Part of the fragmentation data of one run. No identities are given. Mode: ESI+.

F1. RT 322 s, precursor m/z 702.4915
	(288.289 100)
	(184.071 44)
	(289.293 28)
	(286.274 11)
	(119.082 9)
	(303.211 8)
	(264.053 8)
	(589.619 7)
	(241.058 7)
	(290.293 7)
	(316.313 7)
	(437.195 7)
	(321.246 7)
	(455.108 7)
	(438.216 7)
	(377.093 7)
	(498.311 7)
	(129.036 6)
	(427.245 6)
	(289.259 6)
	(415.219 6)
	(338.221 6)
	(419.240 6)
	(428.216 6)
	(439.177 6)
	(287.300 6)
	(281.224 6)
	(181.121 6)
	(293.202 6)
	(299.200 6)
	(171.064 5)
	(594.543 5)
	(683.470 5)
	(185.080 5)
	(461.128 5)
	(242.232 5)

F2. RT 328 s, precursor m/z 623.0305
	(623.031 100)
	(264.270 51)
	(540.003 37)
	(477.989 36)
	(209.112 34)
	(311.780 33)
	(331.956 31)
	(364.292 29)
	(426.314 28)
	(128.072 27)
	(387.917 26)
	(353.182 26)
	(419.414 26)
	(355.971 26)
	(437.197 26)
	(344.140 25)
	(410.168 25)
	(604.322 25)
	(177.115 25)
	(222.914 25)
	(246.119 25)
	(524.271 25)
	(300.288 23)
	(155.010 23)
	(568.479 23)
	(279.002 22)
	(321.236 22)
	(332.188 22)
	(455.991 22)
	(478.992 22)
	(292.907 22)
	(325.142 22)
	(207.119 22)
	(282.273 22)
	(283.010 22)
	(339.305 22)

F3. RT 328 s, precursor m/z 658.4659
	(244.262 100)
	(245.267 29)
	(437.190 14)
	(311.184 12)
	(304.293 12)
	(119.086 11)
	(300.843 11)
	(110.994 11)
	(474.868 10)
	(146.099 10)
	(400.757 10)
	(339.667 9)
	(183.206 9)
	(437.252 9)
	(177.041 8)
	(237.195 8)
	(275.035 8)
	(288.319 8)
	(316.021 8)
	(413.245 8)
	(453.168 8)
	(466.218 8)
	(425.170 7)
	(618.062 7)
	(580.270 7)
	(438.183 7)
	(489.121 7)
	(130.086 7)
	(478.844 7)
	(613.430 7)
	(284.884 7)
	(461.001 7)
	(164.925 6)
	(259.045 6)
	(462.034 6)
	(288.292 6)

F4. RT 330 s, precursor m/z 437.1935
	(437.192 100)
	(303.114 14)
	(119.085 11)
	(235.874 11)
	(435.254 10)
	(311.297 10)
	(294.956 10)
	(107.014 9)
	(200.890 9)
	(213.214 9)
	(255.001 9)
	(305.130 9)
	(107.061 9)
	(184.072 9)
	(378.230 8)
	(232.956 8)
	(145.075 8)
	(158.911 8)
	(142.032 8)
	(179.028 7)
	(290.202 7)
	(247.062 7)
	(118.084 7)
	(325.322 7)
	(337.210 7)
	(422.020 7)
	(417.256 6)
	(185.078 6)
	(304.929 6)
	(352.925 6)
	(137.019 6)
	(344.968 6)
	(283.278 6)
	(304.172 6)
	(292.146 5)
	(323.253 5)

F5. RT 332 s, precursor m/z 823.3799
	(437.195 100)
	(411.293 17)
	(438.197 17)
	(453.174 16)
	(438.233 16)
	(290.192 15)
	(546.283 14)
	(265.244 13)
	(496.593 13)
	(294.175 13)
	(740.286 13)
	(379.186 12)
	(340.273 12)
	(575.216 12)
	(163.037 12)
	(119.084 12)
	(310.260 12)
	(167.041 11)
	(184.069 11)
	(331.131 11)
	(316.149 10)
	(437.053 10)
	(437.136 10)
	(727.153 10)
	(281.135 10)
	(429.968 10)
	(618.602 9)
	(407.163 9)
	(425.159 9)
	(427.178 9)
	(409.189 9)
	(689.494 9)
	(279.149 9)
	(446.853 8)
	(511.009 8)
	(560.800 8)

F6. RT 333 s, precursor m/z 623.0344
	(623.034 100)
	(264.270 65)
	(437.195 63)
	(488.906 52)
	(540.088 49)
	(174.039 48)
	(263.137 47)
	(288.282 45)
	(364.965 45)
	(539.997 45)
	(109.103 43)
	(541.022 43)
	(558.019 43)
	(244.143 42)
	(439.191 42)
	(466.936 39)
	(363.311 37)
	(166.084 36)
	(535.368 36)
	(288.306 35)
	(296.884 35)
	(400.094 35)
	(119.085 34)
	(307.220 33)
	(400.289 33)
	(493.219 33)
	(339.261 33)
	(227.934 32)
	(310.228 32)
	(378.164 32)
	(283.011 31)
	(357.172 31)
	(362.841 31)
	(283.185 31)
	(341.307 31)
	(271.228 30)

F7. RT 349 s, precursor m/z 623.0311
	(539.998 100)
	(321.243 62)
	(285.188 56)
	(322.252 56)
	(239.244 55)
	(265.279 52)
	(123.117 51)
	(242.282 51)
	(303.074 50)
	(461.171 49)
	(477.983 48)
	(540.226 48)
	(357.134 47)
	(395.917 47)
	(245.227 46)
	(559.006 46)
	(315.022 45)
	(341.211 45)
	(271.224 44)
	(443.249 44)
	(149.125 44)
	(389.018 44)
	(444.254 44)
	(233.192 43)
	(438.202 43)
	(618.496 43)
	(313.196 42)
	(337.115 42)
	(351.037 42)
	(249.002 41)
	(283.007 41)
	(199.146 40)
	(335.208 40)
	(437.182 40)
	(457.188 40)
	(120.963 39)

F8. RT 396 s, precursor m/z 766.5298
	(184.071 100)
	(185.074 44)
	(133.084 36)
	(186.073 16)
	(293.200 14)
	(127.149 11)
	(221.134 11)
	(623.499 11)
	(188.128 10)
	(551.367 9)
	(427.908 9)
	(308.217 9)
	(176.080 9)
	(486.377 9)
	(253.160 8)
	(577.530 8)
	(766.528 8)
	(177.114 8)
	(289.214 8)
	(341.295 8)
	(247.206 8)
	(173.829 8)
	(174.913 8)
	(273.212 8)
	(338.065 8)
	(763.597 8)
	(131.072 8)
	(291.232 8)
	(297.182 8)
	(135.089 8)
	(138.077 7)
	(140.062 7)
	(58.924 7)
	(269.228 7)
	(552.012 7)
	(708.448 7)

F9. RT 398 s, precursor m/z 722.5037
	(184.071 100)
	(133.085 68)
	(291.232 41)
	(177.111 34)
	(247.204 31)
	(666.484 19)
	(318.247 18)
	(335.252 16)
	(221.138 15)
	(273.217 14)
	(264.267 14)
	(647.133 13)
	(175.093 13)
	(284.993 13)
	(526.290 12)
	(135.004 12)
	(175.139 12)
	(212.135 12)
	(235.084 12)
	(290.257 12)
	(502.510 12)
	(517.273 12)
	(189.127 11)
	(298.283 11)
	(460.967 11)
	(548.323 11)
	(578.528 11)
	(245.184 11)
	(166.091 11)
	(504.341 11)
	(353.208 10)
	(361.346 10)
	(545.957 10)
	(317.241 10)
	(218.097 10)
	(483.361 10)

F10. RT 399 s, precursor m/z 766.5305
	(184.072 100)
	(133.084 59)
	(185.077 41)
	(291.232 21)
	(186.075 20)
	(177.112 19)
	(766.522 19)
	(175.093 18)
	(343.215 15)
	(247.202 14)
	(292.237 14)
	(191.104 14)
	(222.137 13)
	(336.260 12)
	(235.128 12)
	(127.151 11)
	(217.088 11)
	(577.509 10)
	(131.070 10)
	(253.922 10)
	(140.011 10)
	(227.130 10)
	(317.248 10)
	(212.143 10)
	(219.120 10)
	(741.295 10)
	(279.154 10)
	(149.098 9)
	(554.283 9)
	(666.542 9)
	(392.180 9)
	(121.064 9)
	(371.172 9)
	(151.108 9)
	(195.002 9)
	(221.130 9)

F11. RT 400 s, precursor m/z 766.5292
	(184.071 100)
	(133.085 25)
	(186.073 24)
	(185.076 22)
	(627.533 20)
	(397.243 19)
	(219.125 16)
	(178.116 15)
	(341.321 13)
	(189.053 13)
	(247.201 12)
	(339.289 12)
	(237.216 12)
	(269.988 12)
	(104.107 12)
	(209.117 11)
	(625.525 11)
	(168.064 11)
	(342.313 11)
	(189.107 11)
	(481.254 11)
	(177.136 10)
	(402.354 10)
	(177.115 10)
	(233.195 10)
	(514.058 10)
	(600.437 10)
	(460.279 10)
	(327.192 10)
	(242.282 10)
	(624.366 10)
	(441.234 9)
	(506.295 9)
	(227.130 9)
	(291.231 9)
	(364.918 9)

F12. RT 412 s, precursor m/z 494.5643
	(494.566 100)
	(355.320 18)
	(115.073 17)
	(157.135 16)
	(293.169 15)
	(348.858 15)
	(270.999 15)
	(178.002 14)
	(104.104 14)
	(207.053 14)
	(324.311 13)
	(336.221 13)
	(190.000 13)
	(184.073 13)
	(234.076 13)
	(142.945 13)
	(373.205 13)
	(294.211 12)
	(293.237 12)
	(133.082 12)
	(357.322 12)
	(433.262 12)
	(111.118 11)
	(128.087 11)
	(153.057 11)
	(243.295 11)
	(343.219 11)
	(270.279 10)
	(414.365 10)
	(242.276 10)
	(270.318 10)
	(264.972 10)
	(283.178 10)
	(312.989 10)
	(324.354 10)
	(356.320 10)

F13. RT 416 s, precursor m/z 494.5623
	(494.565 100)
	(283.173 18)
	(270.285 14)
	(317.889 13)
	(129.104 12)
	(319.962 12)
	(407.791 12)
	(147.127 12)
	(415.162 12)
	(248.128 12)
	(314.337 11)
	(482.190 11)
	(492.467 11)
	(110.070 11)
	(115.060 11)
	(270.309 11)
	(307.227 11)
	(184.065 11)
	(197.121 11)
	(376.249 11)
	(135.018 10)
	(161.093 10)
	(300.194 10)
	(356.319 10)
	(149.023 10)
	(265.169 10)
	(325.268 10)
	(223.125 10)
	(388.238 10)
	(133.087 9)
	(298.190 9)
	(413.309 9)
	(111.116 9)
	(253.267 9)
	(213.019 9)
	(330.295 9)

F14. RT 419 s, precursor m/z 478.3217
	(478.319 100)
	(213.071 13)
	(98.986 11)
	(141.033 11)
	(267.169 10)
	(293.223 10)
	(168.036 9)
	(383.322 9)
	(161.128 9)
	(367.127 9)
	(451.687 9)
	(231.183 9)
	(341.299 9)
	(124.081 8)
	(313.195 8)
	(256.294 8)
	(367.199 7)
	(343.222 7)
	(297.339 7)
	(338.243 7)
	(213.010 7)
	(275.123 7)
	(283.170 7)
	(378.352 7)
	(201.157 6)
	(252.145 6)
	(339.333 6)
	(263.101 6)
	(184.073 6)
	(271.318 6)
	(176.105 6)
	(434.275 6)
	(149.020 6)
	(167.212 6)
	(400.311 6)
	(124.997 5)

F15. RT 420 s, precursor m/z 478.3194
	(478.323 100)
	(343.225 21)
	(177.051 10)
	(297.096 10)
	(364.216 10)
	(299.073 9)
	(133.084 9)
	(372.274 9)
	(476.467 9)
	(341.163 9)
	(184.071 8)
	(296.911 8)
	(422.378 8)
	(185.072 8)
	(367.189 8)
	(341.723 8)
	(107.045 8)
	(158.079 8)
	(264.268 7)
	(178.945 7)
	(221.131 7)
	(242.282 7)
	(281.084 7)
	(130.013 7)
	(155.010 7)
	(311.899 7)
	(448.285 7)
	(225.154 7)
	(300.115 7)
	(377.105 7)
	(320.282 6)
	(171.054 6)
	(177.109 6)
	(290.130 6)
	(153.123 6)
	(256.262 6)

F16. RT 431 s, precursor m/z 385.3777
	(324.324 100)
	(195.122 16)
	(99.059 13)
	(184.073 12)
	(111.044 11)
	(167.109 11)
	(325.332 11)
	(306.280 10)
	(324.365 10)
	(109.103 9)
	(133.094 9)
	(212.129 9)
	(237.219 9)
	(184.159 9)
	(203.175 9)
	(122.057 8)
	(191.185 8)
	(325.364 8)
	(104.063 8)
	(166.120 8)
	(100.077 8)
	(110.060 8)
	(180.194 7)
	(192.085 7)
	(237.130 7)
	(327.221 7)
	(123.115 7)
	(134.098 7)
	(213.126 7)
	(341.329 7)
	(177.165 7)
	(194.116 7)
	(321.290 7)
	(323.145 7)
	(367.374 7)
	(162.005 7)

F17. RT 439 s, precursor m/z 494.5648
	(494.567 100)
	(242.279 10)
	(133.082 9)
	(270.312 8)
	(363.171 7)
	(319.191 7)
	(120.090 6)
	(378.790 5)
	(177.107 5)
	(156.039 5)
	(264.299 5)
	(185.078 4)
	(126.057 4)
	(142.952 4)
	(181.068 4)
	(321.215 4)
	(422.816 4)
	(476.385 4)
	(265.285 4)
	(388.296 4)
	(184.071 4)
	(341.303 4)
	(349.263 4)
	(431.340 4)
	(140.067 4)
	(173.080 4)
	(205.158 4)
	(337.203 4)
	(492.510 4)
	(388.245 4)
	(195.125 4)
	(184.951 4)
	(354.318 4)
	(381.332 4)
	(491.731 3)
	(492.295 3)

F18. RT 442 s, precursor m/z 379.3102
	(379.305 100)
	(184.069 20)
	(355.221 17)
	(105.069 15)
	(122.057 13)
	(125.068 13)
	(121.103 13)
	(319.198 12)
	(337.217 12)
	(150.134 12)
	(161.131 12)
	(124.999 12)
	(333.199 12)
	(341.189 12)
	(343.248 11)
	(112.119 11)
	(148.112 11)
	(153.091 11)
	(123.078 10)
	(249.109 10)
	(148.139 10)
	(192.055 10)
	(319.226 10)
	(252.045 9)
	(262.141 9)
	(294.317 9)
	(339.297 9)
	(237.100 9)
	(338.668 9)
	(182.081 8)
	(195.094 8)
	(274.112 8)
	(321.275 8)
	(332.245 8)
	(95.088 7)
	(131.088 7)

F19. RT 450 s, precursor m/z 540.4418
	(133.085 100)
	(270.279 54)
	(177.114 34)
	(538.595 29)
	(258.278 19)
	(270.311 18)
	(197.081 17)
	(327.201 17)
	(127.856 13)
	(221.136 13)
	(520.610 13)
	(155.067 12)
	(439.403 12)
	(480.511 12)
	(134.090 12)
	(282.272 12)
	(195.100 12)
	(235.102 12)
	(139.985 11)
	(199.057 11)
	(195.122 11)
	(283.169 11)
	(327.267 11)
	(359.335 11)
	(285.148 11)
	(184.071 11)
	(369.329 11)
	(423.331 11)
	(295.225 10)
	(331.221 10)
	(412.312 10)
	(192.135 10)
	(246.231 10)
	(482.430 10)
	(211.097 10)
	(293.060 10)

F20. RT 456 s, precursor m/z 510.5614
	(510.561 100)
	(256.260 52)
	(258.277 29)
	(451.343 28)
	(254.281 28)
	(266.134 27)
	(157.054 24)
	(235.148 24)
	(140.072 21)
	(270.277 21)
	(280.055 21)
	(200.129 20)
	(127.149 19)
	(284.333 19)
	(303.268 19)
	(138.049 19)
	(248.126 18)
	(109.101 18)
	(156.136 17)
	(231.081 17)
	(481.427 17)
	(184.073 17)
	(94.040 16)
	(119.086 16)
	(141.125 16)
	(182.107 16)
	(217.076 16)
	(270.318 16)
	(121.064 16)
	(492.559 16)
	(492.600 16)
	(151.073 15)
	(193.092 15)
	(268.149 15)
	(428.006 15)
	(111.076 15)

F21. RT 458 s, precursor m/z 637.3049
	(581.242 100)
	(582.241 41)
	(525.176 39)
	(184.073 34)
	(637.305 29)
	(393.087 23)
	(526.182 16)
	(198.155 14)
	(335.256 13)
	(470.118 13)
	(483.357 12)
	(120.051 11)
	(583.238 11)
	(100.998 11)
	(337.016 10)
	(390.191 10)
	(592.317 10)
	(183.096 10)
	(227.050 10)
	(369.318 10)
	(394.400 10)
	(634.456 10)
	(282.288 10)
	(322.263 9)
	(215.130 9)
	(313.186 9)
	(321.033 9)
	(477.562 9)
	(463.339 9)
	(133.062 9)
	(341.314 9)
	(371.195 8)
	(119.084 8)
	(274.099 8)
	(284.323 8)
	(519.418 8)

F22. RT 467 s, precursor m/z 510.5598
	(510.559 100)
	(266.138 23)
	(492.548 22)
	(284.153 20)
	(340.206 19)
	(200.127 17)
	(282.317 16)
	(508.581 16)
	(201.143 15)
	(230.118 15)
	(451.342 15)
	(260.192 13)
	(165.091 13)
	(127.036 13)
	(104.112 12)
	(211.082 12)
	(223.152 12)
	(254.280 12)
	(121.099 11)
	(382.230 11)
	(143.073 11)
	(147.045 11)
	(258.268 11)
	(362.401 11)
	(156.081 11)
	(326.161 11)
	(223.193 11)
	(229.097 11)
	(244.139 11)
	(468.354 11)
	(219.167 10)
	(220.133 10)
	(239.135 10)
	(284.202 10)
	(221.134 10)
	(322.195 10)

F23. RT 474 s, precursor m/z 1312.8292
	(782.565 100)
	(783.568 37)
	(786.589 19)
	(784.571 16)
	(760.586 13)
	(1225.786 12)
	(761.585 12)
	(782.757 12)
	(484.392 11)
	(888.865 11)
	(384.151 10)
	(366.134 10)
	(735.573 10)
	(630.561 10)
	(769.599 9)
	(842.894 9)
	(775.677 9)
	(804.535 9)
	(1294.073 9)
	(782.360 8)
	(808.600 8)
	(811.589 8)
	(1232.665 8)
	(1274.724 8)
	(781.562 8)
	(675.542 7)
	(780.595 7)
	(816.709 7)
	(659.268 7)
	(630.442 7)
	(767.995 7)
	(809.595 7)
	(772.502 7)
	(784.505 7)
	(832.587 7)
	(764.622 6)

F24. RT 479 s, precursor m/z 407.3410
	(407.342 100)
	(184.072 26)
	(264.268 16)
	(151.096 9)
	(161.035 8)
	(379.271 6)
	(118.088 6)
	(194.141 6)
	(370.197 6)
	(185.103 6)
	(125.002 6)
	(149.024 6)
	(301.302 6)
	(262.259 6)
	(292.303 6)
	(322.300 5)
	(185.076 5)
	(265.269 5)
	(405.348 5)
	(114.971 5)
	(176.109 5)
	(273.140 5)
	(222.109 5)
	(375.321 5)
	(390.671 5)
	(123.124 5)
	(124.039 5)
	(189.160 5)
	(252.212 5)
	(161.129 5)
	(335.304 5)
	(364.149 5)
	(374.236 5)
	(175.149 4)
	(326.280 4)
	(104.108 4)

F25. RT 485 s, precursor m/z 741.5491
	(184.073 100)
	(599.497 13)
	(603.544 12)
	(313.274 12)
	(683.478 10)
	(601.514 8)
	(682.478 6)
	(146.982 6)
	(537.524 6)
	(741.543 6)
	(558.485 6)
	(574.485 6)
	(139.153 6)
	(372.345 5)
	(429.315 5)
	(118.088 5)
	(204.084 5)
	(415.236 5)
	(185.999 5)
	(169.198 5)
	(263.195 5)
	(306.281 5)
	(575.481 5)
	(373.320 4)
	(185.078 4)
	(345.288 4)
	(378.202 4)
	(556.501 4)
	(315.194 4)
	(602.471 4)
	(401.243 4)
	(600.525 4)
	(739.651 4)
	(363.140 4)
	(271.257 4)
	(381.305 4)

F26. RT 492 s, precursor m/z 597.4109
	(292.155 100)
	(293.150 33)
	(366.230 31)
	(411.382 24)
	(246.146 23)
	(302.214 23)
	(286.306 22)
	(274.141 19)
	(292.216 18)
	(256.137 15)
	(228.138 14)
	(595.374 14)
	(238.114 14)
	(423.291 14)
	(316.307 14)
	(275.144 13)
	(219.173 13)
	(279.122 13)
	(230.153 13)
	(335.191 13)
	(352.174 13)
	(374.089 12)
	(408.246 12)
	(239.100 12)
	(199.107 12)
	(298.129 12)
	(414.374 12)
	(151.037 12)
	(216.144 12)
	(301.207 12)
	(515.466 12)
	(131.049 11)
	(221.179 11)
	(247.129 11)
	(317.245 11)
	(333.261 11)

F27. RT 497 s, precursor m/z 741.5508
	(184.073 100)
	(601.518 20)
	(277.146 12)
	(741.545 11)
	(600.504 11)
	(682.482 9)
	(375.329 8)
	(438.380 8)
	(186.081 8)
	(683.485 8)
	(176.117 8)
	(154.929 8)
	(559.488 8)
	(381.292 7)
	(185.075 7)
	(133.093 7)
	(124.997 7)
	(558.488 7)
	(454.499 7)
	(162.950 7)
	(318.170 7)
	(503.301 7)
	(250.209 6)
	(117.090 6)
	(739.563 6)
	(265.140 6)
	(345.130 6)
	(685.506 6)
	(323.110 6)
	(418.260 6)
	(599.498 6)
	(600.539 6)
	(117.901 6)
	(317.245 6)
	(332.290 6)
	(548.147 6)

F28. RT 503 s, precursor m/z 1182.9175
	(782.567 100)
	(783.567 50)
	(784.576 23)
	(184.074 13)
	(760.579 13)
	(780.552 12)
	(262.116 8)
	(631.636 8)
	(781.436 7)
	(956.205 7)
	(782.887 7)
	(787.588 6)
	(728.502 6)
	(785.570 6)
	(826.636 6)
	(837.715 6)
	(908.627 6)
	(775.097 6)
	(823.696 6)
	(635.379 5)
	(783.855 5)
	(853.671 5)
	(770.588 5)
	(659.351 5)
	(761.708 5)
	(810.578 5)
	(1180.805 5)
	(760.693 5)
	(762.591 5)
	(827.974 5)
	(758.566 5)
	(800.269 5)
	(794.565 5)
	(798.543 5)
	(828.568 5)
	(664.219 4)

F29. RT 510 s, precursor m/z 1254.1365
	(760.584 100)
	(761.589 46)
	(184.071 37)
	(762.587 31)
	(756.556 19)
	(835.655 16)
	(760.423 14)
	(784.561 14)
	(787.609 14)
	(429.158 13)
	(903.665 13)
	(771.608 12)
	(825.584 12)
	(761.773 12)
	(803.690 11)
	(544.354 11)
	(636.380 11)
	(757.625 11)
	(766.157 11)
	(783.565 11)
	(457.438 10)
	(703.561 10)
	(808.544 10)
	(839.711 10)
	(758.555 10)
	(853.668 10)
	(494.560 9)
	(829.575 9)
	(797.497 9)
	(808.594 9)
	(759.875 9)
	(811.604 9)
	(734.560 8)
	(761.015 8)
	(760.763 8)
	(786.890 8)

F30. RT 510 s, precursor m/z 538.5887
	(538.593 100)
	(326.336 22)
	(199.093 19)
	(282.312 18)
	(520.580 15)
	(250.147 15)
	(183.952 15)
	(218.123 14)
	(97.124 14)
	(239.084 14)
	(184.071 13)
	(313.217 13)
	(234.105 13)
	(254.994 13)
	(323.295 13)
	(283.885 12)
	(377.332 12)
	(147.117 12)
	(301.131 12)
	(107.073 11)
	(124.132 11)
	(109.101 11)
	(264.266 11)
	(282.278 11)
	(480.384 11)
	(177.112 11)
	(262.102 11)
	(482.425 11)
	(132.070 10)
	(156.061 10)
	(308.995 10)
	(398.359 10)
	(140.064 10)
	(338.312 10)
	(397.367 10)
	(536.577 10)

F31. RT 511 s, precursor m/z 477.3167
	(477.314 100)
	(153.052 95)
	(171.063 89)
	(365.200 88)
	(417.297 58)
	(256.261 57)
	(173.072 55)
	(155.007 54)
	(185.069 47)
	(149.020 45)
	(184.071 45)
	(219.131 44)
	(144.137 42)
	(414.258 42)
	(91.055 42)
	(201.109 42)
	(135.040 41)
	(302.118 41)
	(411.020 41)
	(474.351 39)
	(201.168 38)
	(325.302 38)
	(148.112 36)
	(305.226 35)
	(395.410 35)
	(472.824 35)
	(366.126 34)
	(133.082 33)
	(268.249 32)
	(333.281 32)
	(378.305 32)
	(419.364 32)
	(155.062 32)
	(212.154 32)
	(475.347 32)
	(326.347 30)

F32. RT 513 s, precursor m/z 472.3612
	(153.054 100)
	(171.064 38)
	(135.045 11)
	(199.023 10)
	(154.057 9)
	(115.139 8)
	(212.120 8)
	(406.292 8)
	(125.060 8)
	(207.173 8)
	(234.079 8)
	(470.461 8)
	(147.095 7)
	(155.005 7)
	(166.083 7)
	(470.378 7)
	(127.153 7)
	(121.064 7)
	(327.289 7)
	(294.273 6)
	(341.237 6)
	(364.372 6)
	(382.299 6)
	(299.313 6)
	(201.033 6)
	(311.257 6)
	(329.111 6)
	(195.066 6)
	(279.184 6)
	(109.099 6)
	(177.133 6)
	(472.361 6)
	(172.062 5)
	(369.352 5)
	(120.079 5)
	(199.188 5)

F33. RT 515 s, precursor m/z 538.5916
	(538.594 100)
	(286.310 18)
	(223.069 13)
	(195.842 13)
	(496.312 12)
	(209.218 12)
	(236.146 11)
	(133.085 11)
	(139.144 11)
	(222.111 11)
	(251.200 10)
	(264.260 10)
	(190.120 10)
	(282.279 10)
	(307.147 10)
	(379.371 10)
	(536.580 10)
	(156.062 9)
	(520.628 9)
	(161.111 9)
	(212.233 9)
	(476.312 9)
	(532.378 9)
	(332.108 9)
	(484.419 9)
	(521.597 9)
	(186.083 8)
	(486.469 8)
	(208.124 8)
	(358.089 8)
	(392.240 8)
	(192.136 8)
	(249.162 8)
	(239.149 8)
	(482.514 8)
	(130.086 7)

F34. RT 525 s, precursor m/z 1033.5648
	(413.266 100)
	(643.295 44)
	(414.266 22)
	(644.297 13)
	(621.311 7)
	(622.304 7)
	(411.347 6)
	(495.565 5)
	(565.239 5)
	(760.584 5)
	(184.076 5)
	(126.057 4)
	(623.321 4)
	(621.407 4)
	(645.299 4)
	(644.414 4)
	(560.389 4)
	(313.175 4)
	(417.389 4)
	(1028.455 4)
	(494.559 4)
	(391.283 3)
	(401.342 3)
	(782.564 3)
	(624.324 3)
	(397.421 3)
	(805.563 3)
	(643.431 3)
	(240.235 3)
	(494.211 3)
	(595.388 3)
	(605.556 3)
	(496.388 3)
	(762.597 3)
	(415.270 3)
	(661.267 3)

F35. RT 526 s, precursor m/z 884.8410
	(494.565 100)
	(495.568 35)
	(413.262 11)
	(184.073 11)
	(496.573 10)
	(283.015 10)
	(629.550 10)
	(483.526 9)
	(495.295 9)
	(495.660 7)
	(265.101 7)
	(401.332 7)
	(161.146 7)
	(359.275 7)
	(406.312 6)
	(261.128 6)
	(366.138 6)
	(493.288 6)
	(493.708 6)
	(488.373 6)
	(813.657 6)
	(265.201 6)
	(627.524 6)
	(185.075 5)
	(596.385 5)
	(482.522 5)
	(473.309 5)
	(495.162 5)
	(512.275 5)
	(493.359 5)
	(266.138 5)
	(365.351 5)
	(486.357 5)
	(643.295 5)
	(378.129 4)
	(561.377 4)

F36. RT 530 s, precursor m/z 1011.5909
	(391.283 100)
	(643.292 49)
	(644.299 30)
	(392.284 15)
	(391.323 13)
	(782.570 12)
	(392.342 12)
	(393.289 9)
	(558.388 9)
	(644.620 9)
	(132.099 8)
	(560.376 8)
	(623.453 8)
	(555.393 8)
	(572.403 7)
	(539.582 7)
	(536.621 7)
	(605.571 7)
	(960.086 7)
	(762.260 7)
	(1008.546 7)
	(393.236 7)
	(388.357 6)
	(389.314 6)
	(389.361 6)
	(363.247 6)
	(393.159 6)
	(554.421 6)
	(664.489 6)
	(681.916 6)
	(372.082 6)
	(538.581 6)
	(409.288 6)
	(661.326 6)
	(725.534 6)
	(783.581 6)

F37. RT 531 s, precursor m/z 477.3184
	(477.315 100)
	(153.054 77)
	(365.192 47)
	(171.065 24)
	(417.290 23)
	(418.288 19)
	(366.199 18)
	(253.069 18)
	(125.060 17)
	(362.201 12)
	(305.175 12)
	(154.058 12)
	(256.265 12)
	(311.294 11)
	(161.098 11)
	(121.095 11)
	(191.029 11)
	(204.100 11)
	(172.064 11)
	(306.144 11)
	(133.101 10)
	(141.135 10)
	(195.169 10)
	(268.302 10)
	(367.227 10)
	(457.393 10)
	(95.865 10)
	(307.119 10)
	(193.048 9)
	(250.072 9)
	(135.050 9)
	(215.087 9)
	(195.067 9)
	(305.227 9)
	(382.210 9)
	(434.318 9)

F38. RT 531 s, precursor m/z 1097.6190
	(477.318 100)
	(478.323 30)
	(475.380 13)
	(171.067 13)
	(479.333 13)
	(395.316 10)
	(474.354 10)
	(184.075 9)
	(283.186 7)
	(479.118 6)
	(455.326 6)
	(477.197 6)
	(621.316 5)
	(782.563 5)
	(629.855 5)
	(231.989 5)
	(560.352 5)
	(643.296 5)
	(473.344 5)
	(471.754 4)
	(646.461 4)
	(667.344 4)
	(495.587 4)
	(644.284 4)
	(177.110 4)
	(622.394 4)
	(641.436 4)
	(725.554 4)
	(465.377 4)
	(623.327 4)
	(600.526 4)
	(633.407 4)
	(480.316 4)
	(482.529 4)
	(471.478 4)
	(810.612 4)

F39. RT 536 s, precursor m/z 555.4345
	(254.137 100)
	(236.126 56)
	(255.140 31)
	(209.136 26)
	(235.113 26)
	(208.133 25)
	(218.114 25)
	(190.119 23)
	(237.127 20)
	(163.107 19)
	(257.098 18)
	(552.616 16)
	(234.109 16)
	(335.281 14)
	(512.572 14)
	(494.552 13)
	(107.053 12)
	(138.063 12)
	(149.055 12)
	(179.075 12)
	(253.125 12)
	(181.123 11)
	(512.401 11)
	(492.335 11)
	(275.896 11)
	(444.279 11)
	(252.262 11)
	(262.238 10)
	(264.281 10)
	(151.159 10)
	(207.116 10)
	(219.117 10)
	(225.119 10)
	(270.277 10)
	(286.304 10)
	(386.231 10)

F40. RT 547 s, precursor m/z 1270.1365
	(760.586 100)
	(761.589 46)
	(184.074 27)
	(758.586 14)
	(762.588 13)
	(787.593 12)
	(782.573 10)
	(704.579 9)
	(469.461 7)
	(786.599 7)
	(788.607 7)
	(762.516 7)
	(806.581 7)
	(601.365 6)
	(783.423 6)
	(940.561 6)
	(495.570 6)
	(759.642 6)
	(764.615 6)
	(765.901 6)
	(1222.704 6)
	(734.586 6)
	(813.495 5)
	(750.330 5)
	(761.128 5)
	(746.621 5)
	(772.594 5)
	(810.736 5)
	(757.677 5)
	(763.602 5)
	(804.567 5)
	(785.600 5)
	(832.587 5)
	(185.076 5)
	(725.551 5)
	(767.564 5)

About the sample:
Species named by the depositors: Pseudomonas aeruginosa group
MS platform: maXis
Setting: pH 6
Material: sputum culture in artificial CF medium
Title: WinCF pH Experiments
Keywords: cystic fibrosis
